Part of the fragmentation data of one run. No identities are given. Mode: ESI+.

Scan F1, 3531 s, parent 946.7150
m/e,Abundance (%)
292.1451,27
604.7751,14
622.7687,3
627.5560,4
706.6847,3
743.9364,3
762.7223,28
763.7323,100
766.8291,3
768.4635,8
784.7133,31
788.6425,14
810.7977,6
818.7476,4
827.2322,4
861.8961,4
865.9384,3
870.8887,3
884.0027,8
886.4863,8
928.7544,81
930.4033,3

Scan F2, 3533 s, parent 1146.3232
m/e,Abundance (%)
266.9885,7
267.9785,2
281.1263,7
282.0427,3
325.0493,4
340.9986,7
342.0380,5
355.1470,25
356.1227,8
371.1107,8
415.1526,2
429.0331,34
430.1195,23
445.1422,6
503.1779,14
504.1354,14
519.2815,3
578.1649,3
652.1986,2
1096.2338,9
1111.4299,26
1112.3080,100

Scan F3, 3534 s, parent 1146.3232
m/e,Abundance (%)
250.9347,4
265.0103,3
266.9832,4
281.0526,15
324.9827,4
340.9995,16
355.0850,37
355.8810,2
371.0834,10
429.1302,56
430.0771,2
445.1073,11
503.1661,16
519.1234,3
577.2064,5
651.0457,3
1094.7540,2
1095.4479,3
1109.2881,4
1110.6234,31
1111.3436,100
1111.9799,2

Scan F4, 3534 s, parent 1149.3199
m/e,Abundance (%)
281.0157,8
283.2944,3
341.0860,8
341.9936,5
342.9913,3
355.1068,17
356.1689,17
357.1658,9
371.2190,5
372.2119,4
429.1686,17
430.1541,15
431.1387,14
432.1845,5
445.1674,3
503.0696,7
504.2216,9
505.2195,5
1098.5249,4
1112.3126,4
1113.4696,24
1114.3103,100

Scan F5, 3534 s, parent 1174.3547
m/e,Abundance (%)
267.0811,19
281.0309,34
281.9453,13
324.9517,16
341.0292,32
342.0398,13
355.0050,100
356.0475,41
371.0686,37
372.0675,10
429.0889,90
430.1631,66
445.1542,23
446.1637,8
503.1169,40
504.1653,26
519.0287,5
577.1598,9
578.1202,8
1110.8221,7
1111.7899,14
1112.4276,65

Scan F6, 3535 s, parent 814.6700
m/e,Abundance (%)
184.0163,100
184.9831,23
186.0300,11
187.0703,1
478.4249,1
629.5894,4
630.6528,1
631.6562,1
673.5679,11
691.6704,1
716.7656,1
753.7992,2
754.5894,9
755.6672,5
771.4716,12
795.8555,9
796.8282,11

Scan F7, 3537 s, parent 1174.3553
m/e,Abundance (%)
249.0393,3
251.0187,2
265.0437,4
266.9943,8
281.0302,34
325.0461,14
327.1119,3
341.0522,25
355.0720,77
371.0299,24
414.9628,3
429.0616,100
430.0936,3
445.1143,22
503.2040,37
519.2259,5
522.3906,2
577.1328,11
651.1546,5
872.7601,3
889.1252,2
1111.2513,37

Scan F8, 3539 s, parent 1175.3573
m/e,Abundance (%)
266.9854,23
282.1006,26
326.9837,25
340.9783,58
342.1194,12
343.1045,16
355.1395,74
356.1225,55
357.1594,69
358.1578,18
371.2299,12
372.0800,12
429.1318,100
430.1514,51
431.0637,54
432.0610,48
445.1216,20
446.1112,15
503.1362,14
505.1092,20
506.1711,14
1114.2817,54

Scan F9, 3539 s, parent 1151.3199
m/e,Abundance (%)
281.0301,6
282.0807,5
283.0106,5
341.0527,3
343.0356,4
355.1981,11
356.0842,11
357.0378,11
358.0303,5
373.1642,4
429.0916,11
430.1213,10
431.1141,17
432.1068,13
433.0788,8
504.2728,4
505.1804,6
506.2744,4
1100.3882,6
1114.3237,5
1115.4965,24
1116.3313,100

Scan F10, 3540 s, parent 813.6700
m/e,Abundance (%)
184.0175,100
185.0330,18
185.9698,5
628.6785,4
629.6693,2
752.6006,2
753.6161,14
754.5934,7
794.7063,9
795.7517,19

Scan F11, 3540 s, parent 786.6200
m/e,Abundance (%)
184.0232,100
185.0237,7
601.5648,1
602.5953,5
603.5859,4
725.6183,3
726.5800,30
727.5587,24
767.7891,3
768.7267,11

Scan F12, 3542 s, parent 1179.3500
m/e,Abundance (%)
269.0287,24
281.0998,28
283.0255,19
355.0457,42
356.1600,32
357.1935,51
358.2650,30
374.0925,20
429.2158,44
430.1335,29
431.1533,68
432.1472,63
433.1237,19
446.1689,17
447.2937,17
448.0979,14
505.2622,17
507.4118,17
580.8450,19
807.0868,18
1115.3092,14
1116.3271,100

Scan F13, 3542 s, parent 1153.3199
m/e,Abundance (%)
277.2651,87
294.1308,78
334.7230,82
349.3420,85
603.0564,92
673.1529,98
692.1533,90
809.7133,100
1104.0265,87
1122.2262,86
1128.1765,95

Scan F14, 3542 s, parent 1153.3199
m/e,Abundance (%)
1117.7601,49
1118.3831,100

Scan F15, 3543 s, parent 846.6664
m/e,Abundance (%)
184.0121,16
185.0595,1
441.2811,1
488.3435,1
562.1841,3
564.2045,3
591.5529,1
605.6962,2
661.7815,31
663.5209,4
687.4639,1
703.6481,1
705.6426,100
706.4951,3
786.6423,7
787.6179,40
788.6713,14
801.8818,3
803.6317,9
804.6406,1
810.6631,2
828.7228,14

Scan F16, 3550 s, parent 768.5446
m/e,Abundance (%)
184.0802,2
341.3635,1
563.6578,1
585.6256,1
627.6053,100
628.3405,5
709.5522,47
710.3678,2
725.5754,11

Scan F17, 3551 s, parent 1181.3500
m/e,Abundance (%)
268.9496,29
283.0080,29
284.0069,26
344.0472,34
355.8992,41
357.0731,91
358.0202,95
359.0414,51
360.0712,27
371.0995,30
373.1481,26
429.0679,36
430.9818,87
432.1107,74
433.1221,77
434.0941,28
447.2068,22
505.2073,23
506.1620,21
507.1329,29
786.9829,29
1118.4243,100

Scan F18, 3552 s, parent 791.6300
m/e,Abundance (%)
125.0000,3
184.0733,100
185.0771,31
186.0777,22
187.0809,2
650.5204,2

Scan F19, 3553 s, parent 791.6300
m/e,Abundance (%)
184.0283,100
185.0247,35
186.0247,21
186.9601,3
506.4799,1
507.4221,1
525.5465,1
526.3845,2
527.5187,1
649.5579,5
650.6571,14
731.6008,1
732.6328,4
747.7052,8
748.5522,13
773.5687,1

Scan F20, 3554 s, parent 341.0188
m/e,Abundance (%)
91.0575,3
95.0854,1
324.9867,92
341.0178,100

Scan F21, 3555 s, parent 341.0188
m/e,Abundance (%)
81.0952,1
97.1025,2
109.0687,2
123.1196,2
137.1682,1
193.1650,1
209.1224,1
253.1807,1
267.0798,4
279.2916,1
281.3020,7
284.2824,2
285.3008,4
295.2466,2
299.1354,1
305.3781,2
322.2963,9
323.3135,12
324.3552,2
325.0157,100
325.8473,5
326.9994,2

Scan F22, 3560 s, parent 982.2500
m/e,Abundance (%)
223.0010,9
248.9203,10
264.9984,6
266.9663,17
281.0644,37
297.0682,8
298.9910,7
325.0194,6
341.0941,45
355.0534,100
371.0898,82
429.1439,18
430.1519,5
445.1265,74
503.1371,14
505.1998,7
519.2183,22
593.1799,7
657.7644,6
658.5168,5
963.9722,17
964.7693,14

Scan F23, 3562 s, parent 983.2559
m/e,Abundance (%)
267.0686,31
281.0569,77
282.0693,19
283.0452,31
341.0126,50
342.0588,35
343.0054,27
355.0225,76
356.0988,47
357.1182,75
371.1321,100
372.0953,56
373.1290,48
417.0664,20
429.1852,42
430.1702,41
431.1425,62
445.1721,75
446.1814,47
447.2196,48
505.1949,31
966.2278,22

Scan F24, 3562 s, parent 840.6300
m/e,Abundance (%)
184.0033,53
184.9830,12
186.0458,3
653.6656,1
655.5969,100
656.4856,2
742.6840,1
780.8469,1
781.6284,3
782.6346,1

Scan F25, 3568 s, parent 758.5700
m/e,Abundance (%)
184.0541,100
281.0439,5
429.1416,3
496.4626,1
502.4819,1
503.1788,5
574.5085,3
575.5781,2
616.7289,1
617.6495,16
697.6350,3
698.5806,27
699.5656,18
740.7059,2

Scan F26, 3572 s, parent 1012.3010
m/e,Abundance (%)
248.9936,3
266.9544,7
281.1189,16
325.0275,8
339.0828,4
341.0833,15
355.1802,32
371.1042,17
429.1779,52
445.1655,15
503.1797,68
504.6815,5
519.1431,7
711.2994,4
781.8721,3
955.7478,6
956.6870,9
961.6991,4
963.3230,100
976.1552,4
977.3212,27
994.1720,3

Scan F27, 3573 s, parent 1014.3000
m/e,Abundance (%)
281.1276,21
282.1470,8
300.1482,5
327.0126,5
341.0989,11
356.1746,12
373.4465,5
429.2092,16
430.2046,21
431.1909,24
503.2169,27
503.9673,13
505.2356,34
521.2362,5
595.3671,7
727.2236,6
810.6589,16
962.1049,5
964.3364,18
965.2804,100
979.2979,29
995.9480,7

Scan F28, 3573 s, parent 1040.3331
m/e,Abundance (%)
221.0311,5
248.9323,4
266.8202,6
281.0633,44
282.0436,5
327.0423,5
341.0056,27
355.0772,59
371.1270,25
415.0734,5
429.1004,100
445.1951,20
503.0869,88
519.0067,6
681.1162,3
725.0696,9
908.6223,5
947.1710,5
962.4070,11
963.2242,26
963.9993,4
977.2936,16

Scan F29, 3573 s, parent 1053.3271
m/e,Abundance (%)
255.2141,28
325.3765,14
354.2792,26
392.4465,15
601.5393,15
609.5396,18
637.4246,16
714.2211,100
721.4058,31
771.6779,25
786.0266,35
811.4674,17
936.9030,34
969.7202,31
983.6786,15
992.8331,36
994.9414,38
997.8862,17
1004.2363,24
1034.9076,52
1036.1865,61
1036.9557,19

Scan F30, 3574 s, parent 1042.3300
m/e,Abundance (%)
267.0574,19
281.0963,43
282.0752,34
283.0881,21
325.0052,13
341.2220,26
343.0386,17
355.1649,72
356.1375,18
357.1803,20
371.1416,40
429.0995,71
430.2535,65
431.0758,80
445.1634,16
446.1575,17
447.2036,21
503.1927,73
504.2373,58
505.2395,60
965.1948,100
979.4463,49

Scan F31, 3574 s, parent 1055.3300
m/e,Abundance (%)
311.2891,11
355.3118,56
429.3554,13
430.2198,14
433.3596,13
456.3824,12
502.4659,19
503.4199,13
505.2877,60
520.1881,23
537.5774,12
650.9257,15
671.6573,24
716.2725,23
743.6136,55
786.9083,22
842.8364,16
855.4844,14
979.8710,16
1010.0698,12
1037.7571,100
1038.5359,14

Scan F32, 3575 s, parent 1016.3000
m/e,Abundance (%)
342.8389,23
355.0995,8
356.1723,9
357.0915,22
375.1685,12
429.1729,12
430.1285,25
431.1221,36
432.0187,10
433.0976,8
447.2681,13
505.2409,9
506.1176,26
507.2488,25
834.7422,9
840.6338,9
883.9877,8
951.4135,9
966.2975,44
967.2952,100
981.3450,46
998.6621,9

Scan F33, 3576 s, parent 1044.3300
m/e,Abundance (%)
281.0518,38
283.0298,40
285.0858,47
341.0536,37
343.1072,35
356.1832,42
357.1324,32
359.1867,30
371.1703,56
429.1951,77
430.1310,49
431.1621,88
433.1910,70
447.1181,34
503.2370,32
504.1878,43
505.0670,90
506.1667,41
523.2062,35
966.7201,47
967.3798,100
981.3226,51

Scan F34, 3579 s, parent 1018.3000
m/e,Abundance (%)
969.2931,100

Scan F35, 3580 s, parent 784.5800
m/e,Abundance (%)
184.0319,4
579.5548,2
601.5719,14
643.7191,3
724.8717,14
725.5675,100
726.4205,4

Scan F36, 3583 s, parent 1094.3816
m/e,Abundance (%)
231.1535,35
355.2527,36
401.3601,43
403.8345,32
500.9286,51
503.2745,31
522.6853,66
531.8070,31
549.1194,54
588.2231,43
597.7853,44
748.6456,33
804.8311,36
813.6370,41
821.6870,56
996.0325,36
1006.8542,45
1032.3683,34
1034.8291,62
1053.1898,57
1076.0706,100
1077.6101,46

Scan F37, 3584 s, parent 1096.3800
m/e,Abundance (%)
403.3973,82
468.4164,56
622.9423,42
697.1292,81
733.5419,49
796.8115,68
810.8599,60
829.6307,33
837.7024,46
873.3508,36
898.5688,65
945.7054,41
959.5045,67
996.0223,73
1005.8540,68
1014.0178,100
1015.6494,62
1037.8616,91
1051.4009,39
1052.7484,52
1077.9580,55
1079.1738,74

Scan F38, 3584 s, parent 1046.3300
m/e,Abundance (%)
281.0185,88
283.0591,83
342.1208,44
355.0320,56
357.1830,68
357.9653,35
359.3013,48
428.9794,53
430.1390,79
431.2170,82
432.1673,35
433.1506,87
448.1856,43
449.2809,50
504.2161,60
505.2516,72
507.0672,73
524.2686,36
789.6123,36
969.1625,100
982.9158,76
1028.1107,44

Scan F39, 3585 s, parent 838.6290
m/e,Abundance (%)
184.0339,100
185.0107,1
524.4700,2
554.3931,2
651.5996,1
652.6146,3
653.6371,52
654.6303,4
655.6433,2
756.6967,1
777.6221,1
778.6160,15
779.6884,7
780.6870,8
791.6278,1
820.7415,1

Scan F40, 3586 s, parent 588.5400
m/e,Abundance (%)
197.1050,2
246.0245,2
250.2529,11
262.2526,100
265.8740,2
280.2634,17
313.9061,2
318.2907,2
446.8246,2
481.1702,2
528.0574,2

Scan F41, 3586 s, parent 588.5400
m/e,Abundance (%)
153.1210,3
211.1231,2
262.2480,62
263.1167,2
280.2910,9
290.3008,2
313.2668,25
314.2913,52
315.2407,34
326.3607,4
421.3999,2
501.5305,2
507.4719,3
525.6118,4
543.2264,2
552.5126,2
553.5413,96
554.5512,3
558.5207,12
570.5856,100
571.6141,54
579.4557,3

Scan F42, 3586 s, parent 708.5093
m/e,Abundance (%)
184.0731,16
185.0769,3
186.0777,1
439.2027,5
495.2655,69
551.3277,100
607.3904,58
663.4531,12

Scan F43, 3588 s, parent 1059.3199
m/e,Abundance (%)
393.2263,12
408.2603,15
434.3710,18
549.5294,9
560.6248,14
623.8788,11
643.7288,10
647.4828,9
702.8068,11
751.6482,10
761.7383,14
787.8912,9
970.9918,10
978.0105,16
982.1788,13
984.6670,12
998.9845,12
1000.9116,11
1013.8319,24
1030.2300,12
1041.2134,100
1042.0577,18

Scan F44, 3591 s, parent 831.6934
m/e,Abundance (%)
183.9992,100
385.3030,9
386.2903,10
446.3784,50
447.3495,48
448.2675,2
648.6644,1
689.7773,1
690.6685,4
771.6234,6
772.6825,8
773.6106,5
787.6610,4
788.7101,3
812.7793,3
813.7429,19
814.7939,1

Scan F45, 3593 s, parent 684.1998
m/e,Abundance (%)
147.0656,3
149.0449,32
167.0554,6
207.0320,3
221.0843,40
223.0635,6
225.0429,31
239.0948,18
266.9990,4
281.0513,14
285.0098,22
295.1031,3
299.0619,17
324.9866,3
341.0181,71
355.0700,61
359.0286,100
400.9849,13
415.0370,3
418.9955,7
429.0888,38
475.0038,6

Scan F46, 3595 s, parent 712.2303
m/e,Abundance (%)
97.1005,1
170.0307,1
184.0730,3
253.0136,1
258.8285,1
266.2840,100
267.2874,16
294.3152,74
295.3184,12
306.0680,1
359.0252,1
430.0770,1
460.5138,1

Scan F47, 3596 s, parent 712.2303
m/e,Abundance (%)
266.2681,95
281.1735,7
293.2748,9
294.3110,100
295.1245,13
311.2589,12
355.0927,10
367.3384,91
385.3648,7
429.1112,86
439.3823,21
453.4101,18
503.1029,23
537.6655,9
551.6803,9
565.6440,8
588.6104,7
593.1852,73
666.4948,14
667.5211,41
694.7692,47
695.5906,67

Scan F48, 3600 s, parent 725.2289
m/e,Abundance (%)
361.2865,12
362.3045,16
364.2753,44
365.2583,33
386.2282,3
412.3201,2
579.6021,19
584.6521,2
600.6310,18
601.5278,100
624.3982,7
627.7089,13
661.7123,2
666.5205,26
667.4060,2
679.6481,2
680.5566,9
681.5664,15
682.5896,10
706.6450,12
707.5425,14
708.6005,3

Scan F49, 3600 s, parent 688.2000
m/e,Abundance (%)
149.0447,37
221.0839,39
223.0800,32
225.0423,31
227.0387,24
341.0173,25
342.0175,22
343.0153,71
344.0156,29
345.0124,33
355.0689,25
356.0697,30
357.0671,88
358.0675,31
359.0592,36
360.0283,35
361.0256,100
362.0254,39
363.0232,43
431.0865,64
432.0860,38
433.0850,54

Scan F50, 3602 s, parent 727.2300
m/e,Abundance (%)
364.3864,32
365.2990,27
390.4596,9
415.9438,8
440.1979,9
477.3648,10
523.3500,9
583.4713,12
586.7733,25
591.4731,9
602.6787,94
603.7062,47
606.7261,10
621.5470,18
629.6774,34
631.9150,9
667.7769,31
682.5674,17
683.5465,82
684.5848,100
709.4994,23
710.5675,12

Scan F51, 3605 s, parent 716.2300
m/e,Abundance (%)
184.0740,31
284.3022,9
309.3285,8
311.7249,12
315.3647,8
339.3860,13
350.3225,18
364.2318,26
378.3066,94
430.9928,12
433.3303,9
434.4515,9
459.4401,10
575.5290,100
609.4220,14
653.4976,39
654.1677,8
655.3948,14
656.7854,11
697.8086,33
698.6772,73
699.7769,36

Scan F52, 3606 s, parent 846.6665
m/e,Abundance (%)
105.1156,1
109.1000,1
120.9661,15
122.1616,1
124.9994,2
164.0081,33
184.0731,100
213.7642,1
227.0599,1
257.2204,1
280.0733,1
389.3030,2
601.7598,1
683.5967,19
705.5792,40
803.5529,5

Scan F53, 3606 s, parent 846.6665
m/e,Abundance (%)
184.0184,8
562.3397,2
563.2610,1
564.2711,3
605.5621,1
661.5807,33
663.8605,1
683.7839,2
684.7854,3
705.6346,85
706.7316,2
723.6401,9
748.5522,1
759.5698,1
783.7799,3
786.7002,6
787.7065,18
788.6261,7
801.9442,3
803.5994,100
828.8470,8
829.8218,2

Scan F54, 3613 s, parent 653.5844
m/e,Abundance (%)
171.0804,14
293.2288,13
297.2269,35
311.2238,54
313.2892,25
315.2639,23
339.3835,46
341.3332,30
355.2957,72
356.3102,71
371.2968,41
379.3051,58
380.3019,72
387.3586,20
548.6041,27
576.5351,80
579.6513,18
590.5320,19
597.5587,17
608.6609,21
635.6072,100
636.6068,47

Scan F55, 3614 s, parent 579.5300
m/e,Abundance (%)
121.0662,7
123.1085,7
135.0507,12
137.0694,7
149.1366,8
151.1204,8
239.2476,40
240.2236,47
241.2173,15
247.2336,21
248.2460,28
249.1899,9
265.2540,79
266.2517,100
267.2540,36
313.2998,9
315.3218,10
321.2960,13
322.3581,23
323.3088,11
504.5594,9
505.5596,13

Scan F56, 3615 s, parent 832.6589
m/e,Abundance (%)
146.9819,1
184.0734,5
185.0771,1
650.5860,8
774.5787,2
832.6635,100

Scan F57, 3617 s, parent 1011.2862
m/e,Abundance (%)
267.1000,37
281.0779,66
297.1875,28
341.0507,30
355.1311,100
356.1565,43
371.1072,56
372.1247,52
429.0898,77
430.1473,40
445.1804,33
446.1800,76
519.2885,45
520.2407,34
557.5552,24
727.4229,30
728.4351,38
729.6619,37
947.8749,24
964.9830,26
992.8196,66
993.8772,69

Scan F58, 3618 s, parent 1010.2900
m/e,Abundance (%)
248.9942,11
267.0297,21
281.0610,52
297.0251,10
327.1233,10
340.9709,51
355.0488,60
371.1234,100
402.3520,9
403.3509,13
415.0569,10
429.1739,58
432.2098,9
445.0592,57
519.1506,21
593.2097,10
727.6350,16
728.5909,53
729.4471,9
870.7456,9
992.2327,17
992.9326,9

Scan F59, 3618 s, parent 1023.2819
m/e,Abundance (%)
386.2727,15
389.1827,18
610.2520,19
620.6226,24
628.5724,15
649.7275,13
681.6854,15
712.0966,26
729.7258,34
753.8674,25
764.0171,21
775.9480,16
858.6433,16
887.5367,13
935.0654,16
937.3969,23
963.0389,22
964.5363,35
980.4045,14
1005.0708,77
1005.9222,100
1006.8514,25

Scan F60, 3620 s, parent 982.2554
m/e,Abundance (%)
248.9704,10
251.0708,7
265.0404,6
267.0674,26
281.0420,48
297.0990,11
299.0333,3
325.0672,7
327.0455,5
341.0204,48
355.0862,84
371.1713,90
371.9925,3
405.2861,3
429.1303,47
433.3169,13
434.3135,3
445.1416,100
503.1304,14
519.2209,27
520.4041,3
964.2919,4

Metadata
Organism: Mus musculus
Instrument: LTQ Orbitrap Velos
Material: lung
Method: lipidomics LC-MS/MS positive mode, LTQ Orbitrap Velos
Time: 7 days
Title: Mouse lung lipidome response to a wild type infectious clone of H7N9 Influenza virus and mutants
